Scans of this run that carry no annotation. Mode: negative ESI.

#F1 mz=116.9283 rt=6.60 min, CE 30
#m/z	rel. int.
116.928	999
99.926	14

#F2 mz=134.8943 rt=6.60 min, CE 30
#m/z	rel. int.
134.894	999
134.867	28
134.922	8

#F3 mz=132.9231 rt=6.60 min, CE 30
#m/z	rel. int.
115.920	999
132.923	408
100.933	217
116.920	23

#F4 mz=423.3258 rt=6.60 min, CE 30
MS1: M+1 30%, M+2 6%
#m/z	rel. int.
423.325	999
205.159	74

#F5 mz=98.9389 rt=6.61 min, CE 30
#m/z	rel. int.
98.939	999
98.908	9
97.931	9

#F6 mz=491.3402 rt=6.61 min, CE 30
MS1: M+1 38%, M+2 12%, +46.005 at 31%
#m/z	rel. int.
435.261	999
434.264	212
436.264	30
433.261	21

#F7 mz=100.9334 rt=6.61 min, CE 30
#m/z	rel. int.
100.933	999
99.926	10

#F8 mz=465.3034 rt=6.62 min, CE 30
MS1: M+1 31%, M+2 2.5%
#m/z	rel. int.
465.303	999
96.960	76

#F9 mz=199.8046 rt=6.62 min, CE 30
#m/z	rel. int.
199.805	999
162.839	506
164.836	419
99.926	67
67.070	15
183.228	15
166.047	14
189.901	14

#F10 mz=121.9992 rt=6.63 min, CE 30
#m/z	rel. int.
41.998	999
121.999	670

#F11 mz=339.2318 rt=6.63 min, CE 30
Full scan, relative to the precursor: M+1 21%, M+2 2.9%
#m/z	rel. int.
163.112	999
271.227	89

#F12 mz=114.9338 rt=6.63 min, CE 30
#m/z	rel. int.
114.934	999
99.926	77
97.931	16
41.998	12

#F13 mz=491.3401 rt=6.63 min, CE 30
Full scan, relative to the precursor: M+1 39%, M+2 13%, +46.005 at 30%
#m/z	rel. int.
436.262	999
435.262	484
297.279	68
434.264	43
437.262	23
426.300	16
458.129	10

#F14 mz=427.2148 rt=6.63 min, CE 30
#m/z	rel. int.
100.933	999
164.071	416
99.926	119
91.055	92
165.075	73
147.045	67
116.928	65
278.251	28
347.366	20
383.313	19
409.365	18
291.254	18
290.250	18
101.934	16
197.118	15
381.210	14
115.921	14
134.889	13
382.310	13
409.205	12
58.030	11
383.225	11

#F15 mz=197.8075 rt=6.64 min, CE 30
#m/z	rel. int.
197.807	999
162.839	623
160.842	220

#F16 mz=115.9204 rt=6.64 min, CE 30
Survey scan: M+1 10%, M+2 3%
#m/z	rel. int.
115.920	999
99.926	23

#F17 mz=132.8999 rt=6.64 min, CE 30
#m/z	rel. int.
115.920	999
132.900	374
100.933	219
116.920	31

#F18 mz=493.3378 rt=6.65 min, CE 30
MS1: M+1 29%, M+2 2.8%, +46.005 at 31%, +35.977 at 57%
#m/z	rel. int.
426.300	999
435.262	780
436.263	746
164.071	295
434.263	76
147.045	39
297.280	37
427.303	35
382.310	29
278.248	25
91.055	24
290.249	24
493.338	20
437.260	14
96.960	11

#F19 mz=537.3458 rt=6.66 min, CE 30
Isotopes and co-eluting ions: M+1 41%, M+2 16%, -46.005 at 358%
#m/z	rel. int.
433.262	999
434.264	61
100.934	22
116.928	22
455.316	15
309.280	14
340.329	13
90.983	10

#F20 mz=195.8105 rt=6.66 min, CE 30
#m/z	rel. int.
195.811	999
160.842	915
128.010	45
177.897	12
98.881	12
192.946	11

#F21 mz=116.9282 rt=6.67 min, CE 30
#m/z	rel. int.
116.928	999
99.926	17

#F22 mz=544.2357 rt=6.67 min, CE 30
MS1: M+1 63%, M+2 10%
#m/z	rel. int.
116.928	999
509.223	786
476.270	135
119.907	49
100.933	45
509.320	34
508.228	33
108.851	30
246.996	29
117.929	27
109.006	24
240.176	22

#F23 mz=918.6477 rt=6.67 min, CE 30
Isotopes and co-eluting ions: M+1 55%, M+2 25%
#m/z	rel. int.
426.300	999
164.071	231
116.928	173
427.304	72
147.045	35
382.312	26
278.249	16
290.248	15
99.925	10

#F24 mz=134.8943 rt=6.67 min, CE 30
#m/z	rel. int.
134.894	999
134.866	27
134.922	8

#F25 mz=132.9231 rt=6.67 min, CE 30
#m/z	rel. int.
115.920	999
132.923	402
100.933	230
116.920	26

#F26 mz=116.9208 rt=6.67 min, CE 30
#m/z	rel. int.
99.926	999

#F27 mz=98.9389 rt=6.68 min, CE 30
#m/z	rel. int.
98.939	999
97.931	11

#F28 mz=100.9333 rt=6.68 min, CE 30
#m/z	rel. int.
100.933	999
99.925	11

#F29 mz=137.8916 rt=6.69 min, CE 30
#m/z	rel. int.
137.891	999
136.892	51

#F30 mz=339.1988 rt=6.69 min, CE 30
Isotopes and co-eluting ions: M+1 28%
#m/z	rel. int.
339.196	999
163.113	66
271.227	31
323.846	8
258.795	6

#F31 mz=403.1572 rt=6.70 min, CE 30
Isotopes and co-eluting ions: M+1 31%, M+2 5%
#m/z	rel. int.
99.926	999
116.928	674
100.926	649
101.924	599
100.934	584
102.931	512
101.933	498
118.926	488
117.929	443
369.141	429
387.149	348
255.018	172
84.938	160
130.963	128
237.008	122
294.040	106
325.144	90
254.015	86

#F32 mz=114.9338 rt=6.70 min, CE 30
#m/z	rel. int.
114.934	999
99.926	132
97.931	20
41.998	7
71.013	5

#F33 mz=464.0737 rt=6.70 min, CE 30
#m/z	rel. int.
160.842	999
464.074	727
426.300	520
427.304	280
164.071	229
96.960	158
428.308	81
429.104	65
165.074	45
147.044	38
196.038	28
427.373	26
290.247	24
91.055	23
278.250	19
196.888	19
445.254	19
163.027	17
392.691	17
338.245	17
382.313	16
401.118	15

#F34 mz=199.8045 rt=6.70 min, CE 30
#m/z	rel. int.
199.805	999
162.839	509
164.836	438
99.926	127

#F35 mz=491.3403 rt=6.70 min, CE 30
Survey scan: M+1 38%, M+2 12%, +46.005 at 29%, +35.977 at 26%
#m/z	rel. int.
433.261	999
434.264	42

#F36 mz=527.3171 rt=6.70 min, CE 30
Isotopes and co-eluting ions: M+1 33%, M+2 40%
#m/z	rel. int.
433.262	999
100.933	688
101.933	253
403.175	202
509.218	128
491.207	111
247.972	100
246.968	96
118.066	77
465.228	62
447.219	60
381.299	54
116.928	51
402.174	49
481.218	48
452.152	48
163.040	44
139.945	40
91.055	37
434.263	37
527.315	33
219.977	29

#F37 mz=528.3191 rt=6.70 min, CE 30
#m/z	rel. int.
433.262	999
435.263	527
434.264	232
200.858	200
116.928	182
100.933	102
393.319	87
102.932	66
80.965	44
405.178	43
101.934	38
147.881	29
404.448	28

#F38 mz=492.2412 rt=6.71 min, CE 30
#m/z	rel. int.
433.261	999
434.263	750
100.933	48
435.262	24
492.241	22
474.231	18
175.116	12

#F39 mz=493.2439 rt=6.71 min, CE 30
#m/z	rel. int.
434.263	999
435.261	899
433.262	111
100.933	47
475.231	18
493.242	17
101.934	14
436.263	14

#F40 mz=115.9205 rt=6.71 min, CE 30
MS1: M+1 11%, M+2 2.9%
#m/z	rel. int.
115.920	999
99.926	25

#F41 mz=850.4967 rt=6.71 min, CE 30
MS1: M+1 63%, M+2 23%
#m/z	rel. int.
116.928	999
99.926	34
117.928	21

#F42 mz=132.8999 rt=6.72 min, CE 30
#m/z	rel. int.
115.920	999
132.900	385
100.933	232
116.920	24

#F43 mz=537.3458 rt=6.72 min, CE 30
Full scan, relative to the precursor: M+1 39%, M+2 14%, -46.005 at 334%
#m/z	rel. int.
435.262	999
434.266	216
100.933	60
145.136	43
238.258	40
444.117	38

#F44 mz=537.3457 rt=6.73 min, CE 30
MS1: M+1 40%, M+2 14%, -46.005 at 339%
#m/z	rel. int.
435.261	999
434.267	249
446.220	55
433.262	50
152.995	41
74.011	35
321.912	32
295.852	29

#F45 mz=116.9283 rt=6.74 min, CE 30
#m/z	rel. int.
116.928	999
99.926	16

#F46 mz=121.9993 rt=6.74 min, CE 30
#m/z	rel. int.
41.998	999
121.999	637
79.031	53

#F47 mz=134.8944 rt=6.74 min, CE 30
#m/z	rel. int.
134.894	999
134.868	27
134.922	8

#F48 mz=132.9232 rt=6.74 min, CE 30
#m/z	rel. int.
115.920	999
132.923	418
100.933	226
116.921	26

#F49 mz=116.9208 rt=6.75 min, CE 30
#m/z	rel. int.
99.926	999

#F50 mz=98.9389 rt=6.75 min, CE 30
#m/z	rel. int.
98.939	999
97.931	11

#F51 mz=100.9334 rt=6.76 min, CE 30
#m/z	rel. int.
100.933	999
99.926	8

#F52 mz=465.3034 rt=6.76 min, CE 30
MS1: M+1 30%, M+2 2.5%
#m/z	rel. int.
465.303	999
96.960	76

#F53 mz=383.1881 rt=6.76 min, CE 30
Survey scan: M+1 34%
#m/z	rel. int.
383.188	999
116.928	356
339.199	130
100.933	95
84.938	75
321.189	51
365.178	31
99.926	29
337.346	17
311.204	10
297.243	6

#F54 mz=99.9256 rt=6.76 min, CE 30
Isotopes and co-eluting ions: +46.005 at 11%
#m/z	rel. int.
99.926	999
83.931	37

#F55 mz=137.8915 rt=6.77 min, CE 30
#m/z	rel. int.
137.891	999
136.892	52

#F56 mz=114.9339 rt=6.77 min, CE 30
#m/z	rel. int.
114.934	999
99.926	111
97.931	16
41.998	6
71.014	5

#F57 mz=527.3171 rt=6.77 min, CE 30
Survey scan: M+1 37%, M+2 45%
#m/z	rel. int.
433.262	999
100.933	102
434.265	39
101.934	39
459.333	26
403.174	23
509.217	23
491.206	11

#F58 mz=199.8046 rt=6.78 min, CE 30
#m/z	rel. int.
199.804	999
162.839	439
164.836	412
99.926	205
89.964	29
74.008	24
137.085	24

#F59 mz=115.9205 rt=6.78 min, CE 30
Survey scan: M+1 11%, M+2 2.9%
#m/z	rel. int.
115.920	999
99.926	30

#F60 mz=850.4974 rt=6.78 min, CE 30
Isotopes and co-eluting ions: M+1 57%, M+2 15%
#m/z	rel. int.
116.928	999
99.926	37
117.928	23
265.147	20

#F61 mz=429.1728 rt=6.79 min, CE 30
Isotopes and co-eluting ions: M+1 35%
#m/z	rel. int.
99.926	999
116.928	658
100.933	521
429.172	358
393.152	204
84.939	111
392.314	110
393.319	81
411.163	69
281.048	69
239.037	57
172.954	48
101.934	46
102.931	41
293.158	41
154.944	39
294.058	33
324.084	32
280.040	31
342.092	31
164.071	30
130.087	30

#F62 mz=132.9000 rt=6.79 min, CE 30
#m/z	rel. int.
115.920	999
100.933	223
132.900	158
116.920	30

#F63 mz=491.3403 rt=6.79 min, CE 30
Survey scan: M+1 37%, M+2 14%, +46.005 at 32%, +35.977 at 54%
#m/z	rel. int.
433.261	999
434.263	46

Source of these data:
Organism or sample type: Mus musculus
Instrument: Thermo Orbitrap Exploris 120
Dose: 24 mg/kg
Extract: 80% methanol-water
Time: 8 weeks
Material: ileal contents
Strain: C57BL/6J
Treatment: sodium fluoride (gavage)
Data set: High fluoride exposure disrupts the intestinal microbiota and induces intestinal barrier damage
